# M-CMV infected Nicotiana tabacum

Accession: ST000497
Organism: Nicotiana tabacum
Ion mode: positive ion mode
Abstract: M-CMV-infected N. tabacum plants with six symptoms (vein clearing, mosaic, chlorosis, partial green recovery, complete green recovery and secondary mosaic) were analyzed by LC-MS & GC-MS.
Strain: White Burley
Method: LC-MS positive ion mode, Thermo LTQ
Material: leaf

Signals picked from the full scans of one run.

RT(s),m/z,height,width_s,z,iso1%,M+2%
121,334.2,4.0e4,2,1,23,-
121,339.1,1.2e4,2,-,-,-
121,342.2,1.1e4,3,-,-,-
121,307.2,1.7e4,2,-,-,-
121,461.7,1.1e4,2,-,-,-
121,353.2,2.5e4,2,1,29,-
121,134.1,1.6e4,19,-,-,-
122,449.3,2.1e4,2,1,31,17
122,189.2,3.2e4,2,-,-,-
122,233.2,3.1e4,2,-,-,-
122,178.2,2.5e4,6,-,-,-
122,433.4,1.5e4,2,-,-,-
122,465.5,1.4e4,3,-,-,-
122,309.2,1.4e4,7,-,-,-
122,313.3,1.1e4,2,-,-,-
123,217.1,3.0e4,6,-,-,-
123,306.2,2.3e4,3,-,-,-
123,248.2,1.8e4,2,-,-,-
123,175.1,1.4e4,3,-,-,-
123,409.4,1.4e4,10,-,-,-
123,140.1,1.5e4,2,-,-,-
124,346.2,5.0e4,2,-,-,-
124,268.3,1.8e4,2,-,-,-
124,490.3,1.6e4,2,1,32,-
124,231.3,1.1e4,3,-,-,-
124,193.2,1.1e4,8,-,-,-
124,261.2,4.3e4,2,1,21,-
124,188.1,3.0e4,2,-,-,-
125,254.2,1.6e4,4,-,-,-
125,414.3,1.2e4,5,-,-,-
125,504.2,1.1e4,3,1,37,-
125,218.1,4.7e4,2,1,22,-
126,257.1,2.9e4,2,-,-,-
126,385.4,2.4e4,3,-,-,-
126,484.2,2.3e4,3,1,27,-
126,483.5,1.9e4,2,-,-,-
126,474.4,1.5e4,2,-,-,-
126,293.4,1.3e4,4,-,-,-
126,242.2,5.3e4,2,-,-,-
126,234.1,3.8e4,2,-,-,-
126,360.3,2.2e4,3,1,28,-
126,388.3,2.1e4,2,-,-,-
126,341.2,1.8e4,2,-,-,-
126,307.1,1.2e4,2,-,-,-
126,310.1,1.2e4,5,-,-,-
126,121.0,1.5e4,15,-,-,-
126,238.2,1.4e4,3,-,-,-
127,296.2,4.0e4,2,1,21,-
127,178.2,3.1e4,2,-,-,-
127,507.5,1.5e4,3,-,-,-
127,499.4,1.5e4,3,-,-,-
127,500.3,1.4e4,3,-,-,-
128,176.1,1.3e4,16,-,-,-
128,367.3,1.1e4,2,-,-,-
129,247.2,3.3e4,2,-,-,-
129,364.3,2.9e4,3,1,30,-
129,332.3,2.5e4,2,-,-,-
129,155.1,1.8e4,3,-,-,-
129,342.1,1.3e4,2,-,-,-
129,497.5,2.2e4,2,1,28,-
129,359.3,2.2e4,5,-,-,-
129,213.1,1.8e4,5,-,-,-
129,235.2,1.8e4,5,-,-,-
129,160.1,1.4e4,14,-,-,-
129,444.3,1.3e4,2,-,-,-
129,248.2,1.3e4,3,-,-,-
129,230.1,1.2e4,5,-,-,-
129,214.1,1.2e4,15,-,-,-
129,212.1,3.7e4,2,-,-,-
129,229.1,3.4e4,2,-,-,-
129,252.2,2.5e4,5,-,-,-
130,253.2,2.8e4,2,-,-,-
130,352.4,1.5e4,4,-,-,-
130,148.1,1.8e4,17,-,-,-
131,319.3,5.1e4,3,-,-,-
131,208.1,1.4e4,7,-,-,-
131,330.2,1.4e4,3,-,-,-
131,95.5,4.8e4,3,-,-,-
131,361.4,2.2e4,2,1,31,-
131,294.2,2.1e4,3,-,-,-
132,130.1,5.1e4,2,-,-,-
132,423.4,2.7e4,4,1,43,14
132,231.2,2.1e4,2,-,-,-
132,351.5,1.4e4,3,-,-,-
132,368.4,1.3e4,4,1,33,-
132,526.6,1.2e4,4,-,-,-
132,301.2,4.5e4,4,-,-,-
132,158.2,1.7e4,6,-,-,-
132,323.0,1.4e4,4,-,-,-
132,483.4,1.6e4,2,1,47,-
132,321.3,1.1e4,3,-,-,-
133,439.2,5.1e4,2,1,31,-
133,438.4,5.0e4,2,-,-,-
133,223.2,3.1e4,2,-,-,-
133,245.2,1.8e4,4,-,-,-
133,244.3,1.7e4,2,-,-,-
133,322.3,1.2e4,2,-,-,-
133,146.1,3.2e4,2,-,-,-
133,273.0,1.2e4,2,-,-,-
134,298.2,3.2e4,2,-,-,-
134,331.2,1.7e4,3,-,-,-
134,307.3,1.9e4,5,-,-,-
134,489.6,1.4e4,4,-,-,-
134,518.9,1.2e4,3,-,-,-
135,515.4,4.7e4,3,-,-,-
135,890.4,4.4e4,2,-,-,-
135,681.3,1.8e4,2,-,-,-
135,518.1,1.7e4,4,-,-,-
135,340.4,1.6e4,2,-,-,-
135,682.3,1.6e4,2,-,-,-
135,503.4,1.4e4,2,-,-,-
135,341.2,1.2e4,2,-,-,-
135,495.9,1.1e4,2,-,-,-
135,208.4,5.5e4,3,-,-,-
135,417.5,5.1e4,3,-,-,-
135,306.2,3.9e4,3,-,-,-
135,82.8,2.2e4,4,-,-,-
135,302.3,1.8e4,3,-,-,-
135,231.3,1.7e4,2,-,-,-
135,396.4,1.4e4,2,1,41,-
135,192.2,1.2e4,5,-,-,-
135,413.1,4.8e4,2,-,-,-
135,367.3,1.8e4,2,-,-,-
135,511.0,1.6e4,2,1,43,-
136,178.1,2.2e4,2,-,-,-
136,328.3,1.1e4,4,-,-,-
136,483.0,3.7e4,2,1,37,-
136,510.1,2.2e4,2,-,-,-
136,431.1,2.2e4,1,1,35,-
136,267.2,2.0e4,2,-,-,-
136,507.8,1.3e4,2,-,-,-
136,289.1,1.3e4,4,-,-,-
136,666.4,1.2e4,3,-,-,-
137,95.5,4.0e4,2,-,-,-
137,385.4,1.9e4,2,-,-,-
137,338.3,1.7e4,2,1,37,-
137,294.1,1.6e4,2,-,-,-
137,380.1,1.3e4,3,-,-,-
137,274.2,2.1e4,2,-,-,-
137,320.3,1.5e4,2,-,-,-
137,293.1,1.1e4,2,-,-,-
138,276.2,1.4e4,2,-,-,-
138,382.0,1.1e4,1,-,-,-
138,441.8,3.7e4,4,-,-,-
138,442.7,2.7e4,3,1,42,-
138,284.2,1.2e4,6,-,-,-
139,303.5,2.5e4,6,-,-,-
139,322.2,1.9e4,2,-,-,-
139,373.3,1.5e4,2,-,-,-
139,882.8,1.4e4,2,1,75,-
139,459.4,1.4e4,2,-,-,-
139,356.2,1.2e4,3,-,-,-
139,332.2,1.2e4,4,-,-,-
139,236.1,1.8e4,5,-,-,-
139,270.1,1.3e4,2,-,-,-
139,459.6,1.2e4,3,-,-,-
139,408.2,3.6e4,3,1,44,-
140,599.6,6.3e4,2,1,21,9
140,407.4,3.0e4,2,-,-,-
140,362.3,1.1e4,2,-,-,-
140,104.0,2.9e4,174,-,-,-
140,208.1,1.6e4,4,-,-,-
140,545.3,1.2e4,2,-,-,-
141,296.1,1.9e4,4,-,-,-
141,312.2,1.7e4,4,-,-,-
141,390.5,1.2e4,5,-,-,-
141,242.2,1.1e4,2,-,-,-
141,195.2,3.4e4,10,-,-,-
141,263.3,1.8e4,2,-,-,-
141,359.3,1.4e4,2,-,-,-
142,342.3,2.3e4,3,-,-,-
142,144.1,2.1e4,3,-,-,-
142,347.3,1.3e4,4,-,-,-
142,253.2,1.3e4,5,-,-,-
142,343.3,1.2e4,3,-,-,-
142,281.2,3.0e4,2,-,-,-
142,446.2,1.8e4,9,-,-,-
142,334.5,1.7e4,3,-,-,-
142,176.1,1.4e4,13,-,-,-
143,323.2,3.5e4,2,-,-,-
143,387.5,1.3e4,4,-,-,-
143,324.2,1.3e4,4,-,-,-
143,310.1,1.2e4,12,-,-,-
143,174.1,5.3e4,2,-,-,-
144,441.9,4.7e4,3,-,-,-
144,152.1,4.7e4,2,-,-,-
144,442.7,3.6e4,3,-,-,-
144,190.1,2.5e4,3,-,-,-
144,265.2,2.3e4,3,-,-,-
145,295.1,4.1e4,4,-,-,-
145,510.3,1.2e4,2,1,36,-
145,340.2,4.7e4,2,1,12,-
145,318.3,2.4e4,2,-,-,-
145,385.3,1.5e4,3,-,-,-
145,519.2,1.3e4,10,-,-,-
145,502.4,1.2e4,2,-,-,-
145,353.2,1.2e4,3,-,-,-
145,440.7,1.1e4,5,-,-,-
146,268.1,1.6e4,11,-,-,-
146,583.8,3.7e4,5,1,25,-
